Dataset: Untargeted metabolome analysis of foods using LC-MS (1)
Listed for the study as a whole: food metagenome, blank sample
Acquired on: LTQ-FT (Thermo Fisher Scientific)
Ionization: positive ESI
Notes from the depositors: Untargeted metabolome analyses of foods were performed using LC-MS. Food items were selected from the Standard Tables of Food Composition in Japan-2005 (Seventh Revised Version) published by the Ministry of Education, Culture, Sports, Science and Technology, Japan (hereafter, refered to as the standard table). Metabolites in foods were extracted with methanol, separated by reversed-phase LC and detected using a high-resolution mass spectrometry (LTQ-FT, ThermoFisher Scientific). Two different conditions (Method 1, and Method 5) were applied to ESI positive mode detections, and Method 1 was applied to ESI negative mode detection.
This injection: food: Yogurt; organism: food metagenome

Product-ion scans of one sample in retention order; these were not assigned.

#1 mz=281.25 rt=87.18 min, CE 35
94.887[5] 111.088[3] 121.145[6] 133.073[6] 141.096[5]
143.002[4] 149.051[5] 155.037[6] 162.956[7] 168.980[10]
177.221[3] 179.117[5] 183.063[9] 197.188[6] 211.033[5]
223.129[11] 235.167[3] 239.272[28] 245.201[63] 250.205[4]
263.233[100] 264.209[29]

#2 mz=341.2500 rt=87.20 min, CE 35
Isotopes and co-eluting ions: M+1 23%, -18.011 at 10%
247.237[9] 299.228[4] 323.276[100]

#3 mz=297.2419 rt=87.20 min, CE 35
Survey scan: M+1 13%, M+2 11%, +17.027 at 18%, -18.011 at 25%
182.955[3] 197.100[4] 237.110[3] 239.247[13] 279.336[100]

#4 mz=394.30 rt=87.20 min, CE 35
161.045[8] 163.132[12] 167.153[32] 180.141[29] 205.246[10]
206.955[8] 241.303[23] 243.041[9] 279.109[19] 282.192[36]
287.021[16] 292.248[21] 304.353[10] 329.167[12] 334.128[11]
334.956[8] 341.249[100] 345.260[12] 353.325[51] 359.133[8]
365.891[10] 366.880[24] 375.656[11] 376.457[60] 377.295[41]

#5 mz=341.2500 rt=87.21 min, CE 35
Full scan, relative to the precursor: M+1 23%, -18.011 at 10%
301.216[6] 307.244[4] 325.337[100]

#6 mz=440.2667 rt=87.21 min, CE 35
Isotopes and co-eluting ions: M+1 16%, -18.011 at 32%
133.124[8] 145.053[3] 149.174[6] 151.016[8] 160.823[10]
175.063[15] 177.145[5] 187.028[9] 195.041[4] 234.959[17]
237.185[26] 241.076[21] 249.193[10] 269.285[5] 281.015[25]
296.266[4] 298.234[6] 303.331[10] 311.222[43] 339.404[6]
353.298[6] 364.337[6] 366.124[7] 369.383[5] 373.151[10]
391.258[28] 393.421[12] 397.405[3] 404.253[7] 409.309[33]
422.414[100] 423.319[7]

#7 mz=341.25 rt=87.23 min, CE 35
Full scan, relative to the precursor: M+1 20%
135.106[3] 247.234[5] 299.310[4] 305.354[3] 323.296[100]

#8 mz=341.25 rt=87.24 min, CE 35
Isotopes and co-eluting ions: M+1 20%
112.997[4] 301.209[5] 325.284[100]

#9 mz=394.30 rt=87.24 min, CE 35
189.037[10] 195.246[7] 206.962[13] 216.905[7] 244.141[14]
251.300[12] 253.125[14] 259.257[3] 265.185[6] 285.132[11]
290.818[14] 313.297[13] 318.304[8] 330.363[13] 332.655[8]
340.397[9] 341.271[22] 345.394[7] 348.260[18] 353.231[33]
356.217[5] 358.860[10] 363.197[19] 376.334[100] 377.212[24]

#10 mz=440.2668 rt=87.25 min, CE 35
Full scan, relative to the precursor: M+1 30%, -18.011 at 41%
169.849[21] 176.978[8] 179.183[14] 186.773[9] 216.161[10]
226.967[8] 242.983[16] 253.238[15] 259.036[10] 261.312[11]
283.347[20] 288.989[10] 300.835[8] 307.377[10] 324.149[10]
331.056[10] 339.677[19] 346.199[11] 353.139[24] 354.083[12]
357.371[10] 370.781[9] 377.249[9] 384.332[11] 385.216[20]
387.052[23] 390.681[34] 392.191[17] 393.824[46] 397.328[15]
399.348[23] 404.355[31] 405.885[9] 409.084[18] 422.104[100]
423.185[65]

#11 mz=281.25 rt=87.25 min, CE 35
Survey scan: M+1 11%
95.091[7] 99.125[5] 119.030[4] 138.951[10] 148.192[7]
149.075[9] 155.105[5] 163.129[9] 175.065[18] 179.110[9]
199.087[9] 207.141[3] 209.220[4] 211.124[12] 237.061[3]
245.263[93] 246.281[11] 263.259[100]

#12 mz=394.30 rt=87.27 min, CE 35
128.121[16] 179.137[21] 181.096[72] 187.196[8] 207.120[15]
209.141[20] 243.110[30] 258.878[7] 262.813[17] 282.243[21]
297.192[26] 302.835[7] 322.055[6] 323.385[24] 327.895[7]
331.182[9] 332.318[31] 335.033[6] 336.014[6] 339.211[7]
341.330[51] 344.364[13] 345.367[14] 348.204[32] 353.153[23]
358.878[13] 376.309[100] 377.302[68]

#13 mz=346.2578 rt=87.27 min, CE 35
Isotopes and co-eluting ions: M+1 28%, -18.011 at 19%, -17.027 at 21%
148.956[3] 155.068[5] 170.862[5] 181.121[10] 183.230[8]
205.081[9] 206.265[6] 207.236[6] 225.127[8] 238.990[5]
253.253[7] 279.269[47] 282.080[3] 293.267[5] 310.295[21]
311.254[14] 315.044[6] 328.246[100] 329.039[21]

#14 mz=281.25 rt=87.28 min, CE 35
93.018[4] 115.039[3] 126.972[3] 133.045[4] 137.147[6]
139.073[8] 146.983[8] 150.812[4] 163.119[4] 167.005[4]
169.008[4] 175.010[6] 183.075[6] 189.153[9] 199.237[7]
205.106[7] 211.194[4] 221.234[6] 223.195[11] 233.054[3]
240.087[3] 245.237[51] 249.991[6] 263.143[100] 264.291[14]
272.219[4]

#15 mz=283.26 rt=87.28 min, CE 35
97.079[3] 101.017[6] 135.094[5] 137.019[5] 149.064[5]
151.013[6] 168.911[4] 177.105[5] 213.019[4] 224.985[10]
239.168[5] 247.256[38] 265.188[100]

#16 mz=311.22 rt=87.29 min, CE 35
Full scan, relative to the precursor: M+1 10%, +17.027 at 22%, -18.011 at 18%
225.111[3] 253.121[15] 257.292[3] 267.012[4] 275.038[7]
293.207[100] 297.281[6]

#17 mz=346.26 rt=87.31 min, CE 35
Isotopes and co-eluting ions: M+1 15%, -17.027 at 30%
119.026[4] 123.136[6] 139.148[3] 140.942[5] 149.132[8]
163.943[4] 166.915[9] 169.095[20] 177.202[4] 183.233[8]
193.208[9] 199.165[12] 207.095[9] 209.191[7] 223.163[15]
231.983[3] 233.113[4] 235.181[9] 237.005[5] 253.045[9]
269.067[7] 275.310[15] 279.321[48] 293.273[14] 297.129[6]
304.818[3] 307.352[8] 310.296[3] 311.198[5] 314.985[21]
328.221[100] 328.908[33]

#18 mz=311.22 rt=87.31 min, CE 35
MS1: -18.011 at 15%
142.959[3] 196.971[5] 211.243[6] 251.158[4] 253.209[11]
254.989[3] 275.251[13] 283.171[4] 293.236[100]

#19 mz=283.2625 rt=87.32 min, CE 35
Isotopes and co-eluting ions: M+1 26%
100.950[10] 109.093[3] 123.065[5] 128.950[3] 135.052[5]
137.167[5] 149.114[7] 151.147[5] 163.059[5] 176.973[3]
181.134[3] 197.071[4] 213.079[4] 225.037[18] 227.284[3]
239.163[7] 247.243[44] 265.148[100]

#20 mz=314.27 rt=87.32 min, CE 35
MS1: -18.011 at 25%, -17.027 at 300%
236.195[4] 273.045[3] 283.244[3] 296.016[29] 297.235[100]

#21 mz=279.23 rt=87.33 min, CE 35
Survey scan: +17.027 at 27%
94.900[7] 105.029[4] 108.937[9] 119.070[5] 121.088[8]
123.002[4] 125.053[3] 135.155[5] 136.923[6] 147.179[8]
148.989[10] 151.019[8] 155.120[9] 159.096[3] 161.073[7]
162.953[9] 167.017[20] 173.136[8] 177.171[5] 181.219[7]
187.142[9] 193.126[5] 195.193[5] 197.036[5] 203.110[3]
204.854[22] 209.236[8] 215.220[5] 221.124[18] 234.990[5]
243.244[38] 251.183[7] 261.223[100]

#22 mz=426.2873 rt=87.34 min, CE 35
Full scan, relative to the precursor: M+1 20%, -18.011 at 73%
147.006[8] 149.093[3] 175.022[13] 175.947[11] 195.027[8]
198.944[6] 226.052[12] 230.877[5] 263.201[7] 265.186[7]
285.135[18] 298.166[19] 325.304[10] 356.325[12] 357.098[4]
362.209[5] 381.341[10] 385.182[34] 390.775[32] 394.756[5]
395.357[14] 398.317[6] 408.102[100] 409.200[30]

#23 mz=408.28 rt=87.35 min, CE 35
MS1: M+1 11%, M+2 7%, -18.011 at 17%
129.120[10] 133.011[6] 154.961[6] 183.117[7] 187.159[5]
197.110[19] 201.124[34] 227.260[7] 235.227[5] 240.124[7]
241.009[17] 242.933[36] 245.202[5] 258.023[7] 308.186[21]
310.325[17] 314.015[26] 318.792[12] 323.196[20] 326.131[18]
341.381[26] 342.710[17] 359.005[51] 363.987[12] 367.259[25]
372.971[100] 377.192[49] 389.993[62] 390.957[76] 399.450[50]

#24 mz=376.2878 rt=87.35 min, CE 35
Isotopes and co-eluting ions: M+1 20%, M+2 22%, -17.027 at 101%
109.142[3] 155.104[3] 161.122[3] 165.060[7] 168.855[5]
173.045[4] 203.222[8] 211.195[4] 225.184[4] 252.084[3]
253.147[13] 255.282[5] 269.190[4] 279.292[13] 299.147[12]
311.323[5] 320.196[5] 327.091[12] 331.092[4] 335.238[6]
341.329[100] 344.939[4] 352.723[7] 359.327[27] 367.228[14]

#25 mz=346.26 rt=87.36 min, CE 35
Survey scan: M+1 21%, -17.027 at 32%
141.143[4] 151.125[8] 151.849[6] 153.032[5] 157.140[6]
167.194[5] 168.918[17] 171.057[7] 181.064[5] 207.252[6]
211.247[4] 223.027[8] 227.243[21] 233.166[3] 234.998[13]
238.934[6] 243.212[6] 245.267[4] 253.032[4] 261.290[8]
268.988[11] 293.173[13] 297.047[11] 301.012[5] 304.221[4]
304.867[4] 311.182[9] 315.376[13] 328.156[100] 329.107[27]
337.157[4]

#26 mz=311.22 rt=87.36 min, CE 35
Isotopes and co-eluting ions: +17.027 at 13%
211.113[6] 253.148[11] 269.967[3] 275.237[23] 283.337[4]
293.225[100]

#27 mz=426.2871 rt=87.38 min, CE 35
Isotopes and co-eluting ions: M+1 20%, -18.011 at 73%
158.839[5] 175.198[23] 184.978[20] 203.062[9] 213.089[10]
233.263[7] 241.280[7] 245.117[4] 248.014[7] 258.192[6]
274.992[4] 281.226[28] 300.355[9] 318.821[8] 357.154[20]
370.331[4] 373.454[24] 377.276[10] 380.442[9] 381.235[7]
390.399[6] 395.041[7] 408.292[100] 408.973[52] 421.075[8]

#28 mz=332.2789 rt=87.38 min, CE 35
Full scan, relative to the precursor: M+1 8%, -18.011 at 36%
134.054[8] 152.082[7] 221.232[15] 239.012[19] 260.146[26]
264.243[15] 272.207[12] 279.259[48] 283.251[39] 287.028[18]
297.009[7] 300.091[33] 314.284[68] 315.050[100]

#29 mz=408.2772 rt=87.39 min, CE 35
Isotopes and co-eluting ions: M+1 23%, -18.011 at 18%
148.900[5] 169.212[3] 183.140[6] 185.048[7] 187.213[4]
201.045[4] 213.177[4] 243.125[7] 247.259[5] 251.171[9]
253.196[4] 257.105[11] 259.256[4] 269.250[5] 287.127[12]
311.188[5] 319.052[4] 324.396[4] 331.111[4] 333.397[6]
334.005[11] 341.171[18] 348.231[6] 349.245[4] 354.723[5]
357.292[6] 358.879[10] 367.159[8] 372.854[16] 374.270[23]
377.110[8] 386.964[8] 388.931[5] 390.331[100] 391.046[33]

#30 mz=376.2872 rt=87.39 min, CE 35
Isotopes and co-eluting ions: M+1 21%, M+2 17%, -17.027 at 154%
191.063[3] 195.074[6] 224.035[5] 225.198[7] 234.870[6]
243.178[9] 258.221[8] 281.106[6] 300.870[4] 316.265[10]
317.330[9] 327.194[4] 331.787[3] 335.266[8] 341.132[100]
344.812[21] 358.160[10] 359.001[33]

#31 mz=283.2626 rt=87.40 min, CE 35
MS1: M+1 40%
101.009[4] 115.075[3] 121.045[3] 135.034[6] 137.073[3]
149.045[5] 150.909[6] 152.981[3] 163.090[4] 182.940[4]
225.154[14] 247.273[31] 265.161[100] 274.015[4]

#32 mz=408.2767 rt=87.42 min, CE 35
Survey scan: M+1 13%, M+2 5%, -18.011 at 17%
121.119[5] 135.110[8] 154.024[4] 155.150[10] 157.133[14]
165.052[4] 169.106[4] 172.918[7] 185.188[4] 197.141[28]
199.154[6] 211.011[8] 212.153[10] 213.802[5] 226.887[9]
233.129[8] 254.882[5] 268.121[6] 303.276[8] 319.266[6]
330.721[11] 339.283[4] 342.916[6] 355.403[13] 358.850[14]
363.156[19] 366.667[14] 372.350[19] 373.177[13] 376.669[14]
377.406[24] 389.674[16] 390.378[100] 391.072[23] 393.381[22]
399.354[14]

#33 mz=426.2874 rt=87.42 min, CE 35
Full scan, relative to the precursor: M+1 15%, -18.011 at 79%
135.027[10] 211.241[4] 225.282[8] 249.975[4] 254.177[4]
257.142[5] 265.221[5] 267.303[5] 269.871[11] 283.268[3]
307.178[5] 316.845[4] 320.772[6] 327.976[8] 338.149[5]
339.273[8] 349.309[3] 366.039[14] 372.447[4] 380.014[9]
382.449[10] 385.103[10] 391.299[5] 395.251[5] 398.698[4]
408.117[100] 409.068[13]

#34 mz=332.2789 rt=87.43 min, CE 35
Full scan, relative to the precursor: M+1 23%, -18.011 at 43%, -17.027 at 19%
108.962[4] 131.067[11] 149.074[5] 155.136[35] 156.870[5]
162.864[8] 179.202[14] 187.199[22] 195.054[27] 205.941[5]
212.247[14] 213.267[21] 218.832[3] 221.260[9] 225.183[5]
227.271[20] 229.824[11] 238.185[12] 253.156[6] 254.853[27]
261.284[22] 263.145[22] 279.145[100] 283.324[25] 290.967[5]
297.154[73] 314.063[98] 315.118[70]

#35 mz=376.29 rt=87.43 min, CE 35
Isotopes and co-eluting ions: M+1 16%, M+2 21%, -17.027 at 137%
123.081[3] 179.191[4] 187.031[5] 212.769[7] 225.224[3]
291.363[3] 308.965[4] 327.178[8] 333.272[3] 341.174[100]
358.765[51]

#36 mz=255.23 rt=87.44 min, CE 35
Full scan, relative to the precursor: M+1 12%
171.055[6] 185.005[5] 199.148[3] 219.247[18] 237.131[100]

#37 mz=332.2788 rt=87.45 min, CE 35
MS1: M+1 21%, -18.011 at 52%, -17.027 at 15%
119.114[3] 131.162[3] 163.192[5] 181.176[3] 209.012[9]
227.268[11] 229.069[3] 235.986[7] 247.238[6] 261.154[7]
274.140[12] 279.252[41] 287.229[6] 301.045[22] 314.353[100]
315.165[25] 326.191[4]

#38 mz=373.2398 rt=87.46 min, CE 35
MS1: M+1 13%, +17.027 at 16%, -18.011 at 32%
147.098[10] 169.039[4] 180.985[5] 182.917[7] 197.151[14]
206.253[3] 211.136[12] 223.135[5] 261.001[5] 265.052[6]
279.240[27] 281.228[14] 306.177[5] 313.352[6] 319.312[7]
355.201[100] 356.080[17] 364.886[6]

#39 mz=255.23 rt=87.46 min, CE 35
171.089[6] 185.105[5] 197.142[4] 199.118[7] 219.205[17]
237.194[100]

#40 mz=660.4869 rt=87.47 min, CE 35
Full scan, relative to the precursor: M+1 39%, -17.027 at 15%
265.105[7] 369.219[7] 397.060[7] 433.035[6] 449.465[4]
491.140[6] 503.333[24] 572.492[5] 581.642[3] 599.355[5]
613.941[17] 624.726[4] 625.675[17] 642.060[11] 643.305[100]
